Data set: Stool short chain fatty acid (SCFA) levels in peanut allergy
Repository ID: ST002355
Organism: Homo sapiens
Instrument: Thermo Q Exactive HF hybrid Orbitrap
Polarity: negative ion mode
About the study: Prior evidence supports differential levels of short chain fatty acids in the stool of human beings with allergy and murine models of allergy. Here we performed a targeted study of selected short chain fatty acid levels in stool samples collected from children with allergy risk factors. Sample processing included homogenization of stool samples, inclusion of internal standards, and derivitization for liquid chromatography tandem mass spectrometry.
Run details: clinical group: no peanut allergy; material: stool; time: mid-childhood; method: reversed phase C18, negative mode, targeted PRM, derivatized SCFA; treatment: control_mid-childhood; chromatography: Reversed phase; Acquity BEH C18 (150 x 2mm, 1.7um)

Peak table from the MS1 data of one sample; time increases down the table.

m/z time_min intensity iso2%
492.8059 8.30 4.1e3 -
229.1441 8.30 4.1e3 -
174.9256 8.30 3.8e3 -
365.8890 8.31 7.2e3 -
335.8965 8.31 5.7e3 -
156.9244 8.31 5.1e3 -
207.8774 8.31 4.6e3 -
219.9309 8.31 3.9e3 -
174.9975 8.31 3.8e3 -
321.9426 8.31 6.3e3 -
323.9005 8.31 4.9e3 -
181.9369 8.31 4.7e3 -
297.1166 8.31 4.4e3 -
276.9222 8.31 4.0e3 -
379.9218 8.31 3.9e3 -
342.9476 8.32 3.9e3 -
299.1494 8.32 3.8e3 -
289.8855 8.32 3.7e3 -
261.9197 8.32 3.7e3 -
325.8622 8.32 9.6e3 -
273.9234 8.32 5.0e3 -
181.0152 8.32 4.7e3 -
373.9052 8.32 4.2e3 -
205.0114 8.32 3.8e3 -
389.8916 8.32 3.8e3 -
228.1602 8.33 1.6e4 -
313.1117 8.33 9.1e3 -
280.0939 8.33 5.3e3 -
179.0342 8.33 4.6e3 -
229.1078 8.33 4.3e3 -
215.1284 8.33 3.7e3 -
257.0653 8.33 3.7e3 -
154.9273 8.33 1.3e4 -
190.8878 8.33 6.8e3 -
326.0917 8.33 4.1e3 -
289.8903 8.33 4.0e3 -
424.1533 8.33 3.9e3 -
388.0902 8.33 3.9e3 -
295.8817 8.33 3.7e3 -
365.8832 8.34 2.1e4 -
241.8824 8.34 1.5e4 -
309.8796 8.34 8.4e3 -
310.1602 8.34 7.8e3 -
461.0695 8.34 6.6e3 -
361.0711 8.34 6.0e3 -
284.9247 8.34 4.5e3 -
363.0428 8.34 4.4e3 -
285.9268 8.34 4.4e3 -
209.8333 8.34 4.0e3 -
226.9002 8.34 3.7e3 -
439.0873 8.34 3.8e3 -
240.9286 8.34 2.0e4 -
299.0264 8.34 8.2e3 -
344.1447 8.34 6.7e3 -
225.1673 8.35 1.0e4 -
200.9327 8.35 6.1e3 -
228.9938 8.35 5.9e3 -
307.1413 8.35 2.1e4 -
445.2003 8.35 9.0e3 -
311.8336 8.35 5.2e3 -
388.1346 8.35 4.5e3 -
421.1344 8.36 6.9e3 -
294.1098 8.36 5.4e3 -
171.8312 8.36 4.9e3 -
323.0572 8.36 6.1e3 -
391.8970 8.37 3.9e3 -
253.9550 8.37 1.8e4 -
252.0125 8.37 1.2e4 -
343.8672 8.37 1.2e4 -
241.8919 8.38 1.7e4 -
154.9729 8.38 8.0e3 -
256.0729 8.38 8.0e3 -
309.8701 8.38 6.8e3 -
184.8949 8.38 4.4e3 -
274.9604 8.38 4.1e3 -
154.9319 8.38 4.0e3 -
293.8849 8.38 1.2e4 -
310.8622 8.38 3.8e3 -
265.8899 8.39 1.1e4 -
157.8715 8.39 7.7e3 -
358.1414 8.39 4.5e3 -
174.9153 8.39 3.9e3 -
340.8862 8.39 3.8e3 -
246.9363 8.39 7.3e3 -
411.1461 8.39 5.9e3 -
181.0156 8.39 5.6e3 -
458.2050 8.39 4.7e3 -
379.8210 8.39 3.7e3 -
255.8816 8.39 3.7e3 -
327.8594 8.40 4.3e3 -
262.8512 8.40 4.3e3 -
458.1434 8.40 3.9e3 -
184.8891 8.40 4.3e3 -
237.9074 8.40 3.9e3 -
267.9088 8.41 1.0e4 -
235.8621 8.41 9.9e3 -
401.1468 8.41 6.0e3 -
293.1257 8.41 3.9e3 -
384.1853 8.42 1.8e4 -
385.9760 8.42 8.6e3 -
259.1551 8.42 5.8e3 -
379.1934 8.42 2.5e4 -
352.1745 8.42 2.3e4 35
413.0885 8.42 9.8e3 -
415.0864 8.42 6.5e3 -
257.1395 8.42 6.0e3 -
157.8714 8.42 5.5e3 -
377.8439 8.42 4.9e3 -
452.1728 8.42 4.7e3 -
351.1682 8.42 4.2e3 -
236.8776 8.42 4.1e3 -
429.1843 8.42 1.4e4 -
357.1379 8.43 1.9e4 -
314.1853 8.43 4.6e3 -
317.1951 8.43 4.4e3 -
320.8710 8.43 3.9e3 -
215.0921 8.43 3.7e3 -
243.1600 8.43 3.7e3 -
299.1493 8.43 4.5e3 -
207.0658 8.43 4.3e3 -
345.8643 8.43 4.2e3 -
240.9026 8.43 3.8e3 -
338.0995 8.44 7.3e3 -
225.1671 8.44 4.8e3 -
218.9699 8.44 3.9e3 -
276.9221 8.44 3.6e3 -
235.9901 8.44 9.6e3 -
294.0734 8.44 4.0e3 -
157.8712 8.45 6.0e3 -
181.0155 8.45 5.4e3 -
219.9229 8.45 4.9e3 -
436.1529 8.45 4.9e3 -
391.8970 8.45 4.0e3 -
453.0934 8.46 1.3e4 -
480.1122 8.46 7.4e3 -
455.0904 8.46 4.5e3 -
221.9206 8.46 3.8e3 -
485.1040 8.47 1.7e4 -
489.8711 8.47 4.8e3 -
156.0657 8.47 6.1e3 -
388.1708 8.48 1.8e4 -
301.9183 8.48 1.4e4 -
296.1252 8.48 7.8e3 -
295.8818 8.48 4.9e3 -
247.9236 8.48 1.3e4 -
397.8260 8.48 4.2e3 -
301.9343 8.48 3.7e3 -
157.8714 8.49 6.8e3 -
238.0467 8.49 5.1e3 -
450.1673 8.49 1.1e4 -
174.9963 8.49 6.8e3 -
458.2049 8.49 5.0e3 -
307.8561 8.49 5.0e3 -
280.0940 8.49 4.5e3 -
226.9004 8.49 3.8e3 -
207.9756 8.49 3.7e3 -
414.0921 8.50 1.5e4 -
306.0732 8.50 1.3e4 -
339.9085 8.50 8.7e3 -
344.1619 8.50 8.4e3 -
198.0787 8.50 5.6e3 -
174.9256 8.50 3.8e3 -
300.0990 8.50 1.4e4 -
346.1045 8.50 1.1e4 -
185.0425 8.51 4.4e3 -
354.8956 8.51 4.2e3 -
243.1599 8.51 4.1e3 -
329.1431 8.51 4.7e3 -
267.8870 8.51 4.0e3 -
161.8931 8.51 3.6e3 -
163.8965 8.52 8.2e3 -
229.0504 8.52 4.8e3 -
207.0658 8.52 4.3e3 -
424.1533 8.52 8.3e3 -
157.8715 8.52 7.6e3 -
164.8947 8.52 3.8e3 -
310.1601 8.53 2.6e4 -
226.9971 8.53 1.0e4 -
421.1344 8.53 1.3e4 -
237.9074 8.53 4.1e3 -
161.9127 8.53 3.8e3 -
370.1370 8.53 3.7e3 -
159.8859 8.53 3.6e3 -
273.9184 8.54 9.5e3 -
255.8221 8.54 4.6e3 -
314.8508 8.54 3.9e3 -
442.1118 8.54 6.0e3 -
357.1055 8.54 4.7e3 -
330.0864 8.55 4.3e3 -
408.1026 8.55 1.0e4 -
301.9344 8.55 3.9e3 -
331.1553 8.56 4.1e3 -
252.1150 8.56 1.4e4 -
171.1019 8.56 3.9e3 -
366.1079 8.57 1.1e4 -
298.1205 8.57 1.0e4 -
217.8652 8.57 9.9e3 -
157.8715 8.57 5.8e3 -
283.9470 8.57 5.4e3 -
198.9660 8.57 4.1e3 -
